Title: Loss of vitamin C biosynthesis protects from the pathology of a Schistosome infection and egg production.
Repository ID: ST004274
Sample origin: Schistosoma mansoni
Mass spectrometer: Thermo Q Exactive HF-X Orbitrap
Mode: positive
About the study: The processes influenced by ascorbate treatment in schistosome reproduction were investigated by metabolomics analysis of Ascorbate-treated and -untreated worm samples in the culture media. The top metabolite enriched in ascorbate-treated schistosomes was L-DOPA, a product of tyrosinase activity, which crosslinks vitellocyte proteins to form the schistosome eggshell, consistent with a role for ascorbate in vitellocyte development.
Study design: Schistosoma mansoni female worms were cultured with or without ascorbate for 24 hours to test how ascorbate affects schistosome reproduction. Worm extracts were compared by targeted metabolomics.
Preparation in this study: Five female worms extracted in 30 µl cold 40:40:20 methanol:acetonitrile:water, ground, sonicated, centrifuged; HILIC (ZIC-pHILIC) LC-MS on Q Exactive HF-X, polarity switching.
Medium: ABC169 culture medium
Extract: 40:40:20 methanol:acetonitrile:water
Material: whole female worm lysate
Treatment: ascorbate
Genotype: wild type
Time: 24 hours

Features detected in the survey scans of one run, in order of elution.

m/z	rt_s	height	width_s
689.401	271	1.7e5	24
100.076	271	1.3e5	15
391.283	271	6.5e4	16
402.178	272	2.1e5	41
138.055	272	1.6e5	3
839.633	274	1.1e5	12
124.087	275	8.7e5	9
355.069	275	1.7e5	33
215.139	275	1.2e5	13
97.076	275	1.1e5	13
369.121	275	1.1e5	18
279.093	275	1.0e5	17
110.060	275	1.0e5	8
185.092	275	7.7e4	16
445.118	276	5.9e5	14
175.001	276	4.2e5	16
197.000	276	3.5e5	6
124.039	276	3.0e5	21
464.142	276	1.5e5	9
787.601	276	1.4e5	9
194.117	276	1.2e5	20
419.314	276	1.2e5	14
812.608	276	9.8e4	22
117.074	276	8.7e4	7
117.102	277	1.8e5	9
130.049	277	1.6e5	61
187.126	277	1.5e5	26
96.044	277	1.0e5	18
140.002	277	1.0e5	13
320.294	277	7.1e4	7
138.049	278	2.4e5	15
94.065	279	6.4e4	13
118.076	282	8.2e5	8
219.133	282	6.2e5	9
175.002	282	1.9e5	8
109.076	282	1.5e5	9
118.093	283	1.8e6	5
372.242	283	1.4e6	11
104.070	283	1.2e6	80
159.027	283	7.8e5	18
